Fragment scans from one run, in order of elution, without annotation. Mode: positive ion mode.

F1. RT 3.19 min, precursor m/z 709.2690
# m/z (Th)	Int.
137.061	0.028
363.121	0.029
405.073	0.032
709.268	1.000

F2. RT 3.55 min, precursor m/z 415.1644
# m/z (Th)	Int.
171.033	0.050
189.044	0.070
209.048	0.218
227.059	0.535
228.065	0.083
245.069	1.000
246.073	0.128
263.080	0.818
264.084	0.066
281.090	0.057

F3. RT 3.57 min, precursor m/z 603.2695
# m/z (Th)	Int.
123.042	0.063
151.074	0.049
209.079	0.135
223.092	0.061
227.059	0.197
245.068	0.405
255.058	0.071
263.078	0.751
281.091	0.115
329.160	0.071
357.196	0.049
363.131	0.051
415.162	1.000
416.168	0.186
417.167	0.089
433.175	0.071
441.671	0.051

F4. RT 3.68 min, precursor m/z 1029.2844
# m/z (Th)	Int.
369.065	0.317
370.068	0.076
387.076	0.986
388.079	0.198
699.175	1.000
700.179	0.419
701.181	0.103

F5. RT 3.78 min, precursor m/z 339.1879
# m/z (Th)	Int.
123.080	0.052
136.075	0.461
137.078	0.076
164.071	1.000
165.079	0.043
179.107	0.044
182.081	0.144
239.167	0.044

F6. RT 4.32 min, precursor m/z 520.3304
# m/z (Th)	Int.
123.042	0.051
123.077	0.039
209.078	0.055
315.082	0.044
402.265	0.054
520.326	1.000

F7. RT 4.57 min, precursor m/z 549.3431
# m/z (Th)	Int.
299.176	0.467
300.183	1.000
301.186	0.161
424.264	0.059
425.267	0.187
426.275	0.069
549.343	0.287

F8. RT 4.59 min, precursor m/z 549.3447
# m/z (Th)	Int.
123.041	0.041
197.079	0.050
209.079	0.046
299.176	0.412
300.184	1.000
301.187	0.261
424.262	0.141
425.267	0.273
426.274	0.204
427.283	0.049
547.323	0.045
549.347	0.262

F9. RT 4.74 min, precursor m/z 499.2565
# m/z (Th)	Int.
123.040	0.091
177.090	0.066
181.081	0.129
209.078	0.106
237.108	0.092
251.089	0.101
265.108	0.073
267.119	0.123
268.124	0.082
269.108	0.500
271.115	0.082
287.116	0.694
288.119	0.120
305.127	1.000
306.131	0.119
323.139	0.193
497.272	0.074
499.254	0.164

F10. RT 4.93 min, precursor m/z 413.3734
# m/z (Th)	Int.
86.097	0.055
95.082	0.063
109.068	0.051
121.064	0.052
123.079	0.055
147.116	0.091
179.106	0.065
209.078	0.192
223.092	0.052
228.196	0.075
232.204	0.069
255.117	0.110
336.289	0.102
394.282	0.057
411.200	0.083
413.374	1.000

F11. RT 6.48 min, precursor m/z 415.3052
# m/z (Th)	Int.
95.049	0.060
95.085	0.070
107.085	0.072
115.036	0.124
119.089	0.052
123.040	0.103
133.099	0.074
147.116	0.080
149.095	0.057
153.092	0.080
161.134	0.068
199.149	0.081
209.078	0.097
209.135	0.065
283.121	0.099
381.317	0.065
397.313	0.075
415.302	1.000

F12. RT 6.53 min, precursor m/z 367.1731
# m/z (Th)	Int.
123.080	0.042
135.117	0.049
137.059	0.043
165.091	0.046
209.077	0.041
237.110	0.052
251.127	0.041
307.148	0.050
347.258	0.151
365.197	0.044
365.270	1.000

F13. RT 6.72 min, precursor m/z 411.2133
# m/z (Th)	Int.
84.080	0.052
109.103	0.053
119.085	0.071
123.080	0.054
128.071	0.093
130.085	0.058
137.058	0.049
147.118	0.072
153.055	0.050
163.147	0.049
193.082	0.045
209.081	0.117
223.092	0.077
225.070	0.060
237.109	0.077
238.111	0.053
351.172	0.061
411.215	1.000

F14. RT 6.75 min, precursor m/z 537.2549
# m/z (Th)	Int.
70.066	0.094
116.071	0.621
123.042	0.104
123.077	0.083
177.090	0.089
193.084	0.110
237.111	0.140
295.155	0.128
423.219	0.079
508.212	0.384
509.218	0.312
509.263	0.116
510.250	0.088
534.341	0.156
534.841	0.164
535.262	0.102
535.334	0.133
537.250	1.000

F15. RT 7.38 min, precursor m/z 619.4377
# m/z (Th)	Int.
287.948	0.040
289.943	0.075
291.938	0.042
331.956	0.116
351.960	0.054
393.970	0.233
413.979	0.129
415.973	0.125
455.986	0.155
457.986	0.053
475.996	0.143
477.989	0.318
540.006	1.000
541.008	0.101
558.017	0.273
619.440	0.970

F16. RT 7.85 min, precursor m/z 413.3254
# m/z (Th)	Int.
81.071	0.097
105.076	0.053
109.067	0.056
113.062	0.056
119.088	0.062
121.102	0.126
123.042	0.091
159.119	0.081
165.051	0.064
175.109	0.055
185.132	0.093
193.081	0.068
199.147	0.053
209.080	0.135
223.093	0.105
229.157	0.055
283.116	0.081
413.323	1.000

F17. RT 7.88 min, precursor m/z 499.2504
# m/z (Th)	Int.
123.042	0.563
123.082	0.252
163.073	0.190
177.085	0.211
179.066	0.205
181.083	0.232
183.064	0.178
193.083	0.191
195.098	0.370
197.083	0.234
237.104	0.439
238.111	0.186
267.120	0.208
295.153	0.199
369.187	0.196
441.209	0.218
496.283	0.351
497.277	1.000

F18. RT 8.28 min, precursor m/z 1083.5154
# m/z (Th)	Int.
535.272	1.000
536.276	0.423
537.286	0.194

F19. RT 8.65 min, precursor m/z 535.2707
# m/z (Th)	Int.
123.041	0.145
137.057	0.060
179.069	0.047
181.084	0.072
195.098	0.066
197.079	0.055
223.096	0.055
237.109	0.079
255.120	0.106
277.111	0.059
279.128	0.042
281.135	0.036
329.162	0.039
475.334	0.033
533.256	0.046
533.331	0.051
533.414	0.065
535.271	1.000

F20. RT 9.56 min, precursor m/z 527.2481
# m/z (Th)	Int.
123.042	1.000
137.057	0.298
179.067	0.237
181.084	0.320
193.085	0.302
195.101	0.225
197.079	0.228
207.096	0.183
209.079	0.482
221.115	0.206
223.094	0.247
237.110	0.273
251.124	0.221
267.122	0.197
271.118	0.182
295.153	0.198
339.182	0.204
525.275	0.348

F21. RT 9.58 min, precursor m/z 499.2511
# m/z (Th)	Int.
123.042	1.000
137.057	0.330
179.068	0.372
179.104	0.203
181.084	0.506
193.083	0.593
195.099	0.272
197.079	0.223
209.077	0.294
223.096	0.206
235.129	0.364
237.111	0.569
251.126	0.271
255.120	0.332
295.151	0.211
309.162	0.226
311.148	0.193
497.265	0.193

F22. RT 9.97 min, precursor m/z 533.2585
# m/z (Th)	Int.
123.041	1.000
137.057	0.514
151.072	0.184
179.069	0.206
181.082	0.332
193.082	0.176
195.099	0.392
197.077	0.389
209.077	0.241
211.094	0.354
237.108	0.447
255.121	0.600
271.114	0.257
530.466	0.236
531.324	0.226
531.388	0.308
531.434	0.226
533.264	0.200

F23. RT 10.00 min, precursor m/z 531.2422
# m/z (Th)	Int.
123.041	1.000
137.057	0.385
165.051	0.212
179.067	0.281
181.082	0.334
193.083	0.266
195.099	0.284
197.079	0.451
209.079	0.227
211.095	0.250
237.109	0.400
255.119	0.422
267.121	0.308
271.116	0.253
311.149	0.202
325.157	0.158
529.267	0.186
529.461	0.536

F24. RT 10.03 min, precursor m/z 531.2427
# m/z (Th)	Int.
123.042	1.000
137.057	0.596
165.051	0.228
179.068	0.268
181.083	0.334
193.083	0.241
195.101	0.524
197.079	0.471
209.078	0.296
211.094	0.295
223.096	0.283
237.108	0.391
255.119	0.591
267.118	0.281
269.137	0.278
271.116	0.236
283.113	0.250
529.459	0.430

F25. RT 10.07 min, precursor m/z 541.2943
# m/z (Th)	Int.
123.041	1.000
137.057	0.446
177.089	0.256
179.104	0.275
181.083	0.570
183.062	0.282
193.082	0.410
195.101	0.410
197.079	0.335
209.079	0.299
221.113	0.263
223.096	0.431
237.109	0.583
255.118	0.260
267.120	0.313
295.151	0.444
539.285	0.309
541.299	0.290

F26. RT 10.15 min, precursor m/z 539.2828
# m/z (Th)	Int.
123.041	1.000
137.058	0.401
179.103	0.259
181.083	0.646
195.102	0.259
209.080	0.468
221.117	0.395
223.095	0.306
235.131	0.454
237.110	0.548
251.125	0.310
253.105	0.263
277.139	0.285
279.157	0.293
295.151	0.456
524.498	0.289
537.261	0.414
537.294	0.438

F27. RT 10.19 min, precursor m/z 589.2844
# m/z (Th)	Int.
123.041	1.000
137.057	0.485
181.083	0.493
195.098	0.430
197.079	0.573
209.079	0.264
211.093	0.254
237.111	0.441
251.125	0.251
253.105	0.268
255.121	0.449
269.136	0.198
295.154	0.286
311.146	0.281
329.156	0.496
587.414	0.198
587.470	0.286
587.504	0.377

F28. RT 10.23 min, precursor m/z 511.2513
# m/z (Th)	Int.
123.041	1.000
137.057	0.299
181.083	0.568
193.083	0.304
195.097	0.310
197.079	0.267
209.077	0.598
211.095	0.219
221.115	0.276
223.096	0.328
237.108	0.579
251.129	0.334
267.121	0.312
269.136	0.282
325.163	0.244
494.492	0.377
509.266	0.279
511.251	0.367

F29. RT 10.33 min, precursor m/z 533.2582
# m/z (Th)	Int.
123.042	1.000
137.058	0.583
179.069	0.307
181.083	0.407
193.085	0.258
195.100	0.370
197.079	0.428
209.077	0.217
211.093	0.283
223.094	0.220
237.110	0.361
251.123	0.215
255.119	0.751
271.115	0.248
295.156	0.249
403.191	0.233
531.370	0.271
531.398	0.289

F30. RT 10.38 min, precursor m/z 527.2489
# m/z (Th)	Int.
121.063	0.315
123.041	1.000
137.057	0.431
181.083	0.543
193.084	0.376
197.077	0.253
209.078	0.530
211.095	0.333
223.091	0.366
235.133	0.321
237.107	0.573
251.124	0.263
255.121	0.240
267.118	0.236
279.158	0.253
295.152	0.285
525.269	0.240
525.310	0.287

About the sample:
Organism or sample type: Ceratotherium simum simum
Instrument: maXis
Preparation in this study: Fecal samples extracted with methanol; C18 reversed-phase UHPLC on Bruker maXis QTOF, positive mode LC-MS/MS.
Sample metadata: material: feces; extract: methanol; method: C18 UHPLC, Bruker maXis QTOF, positive mode
Dataset: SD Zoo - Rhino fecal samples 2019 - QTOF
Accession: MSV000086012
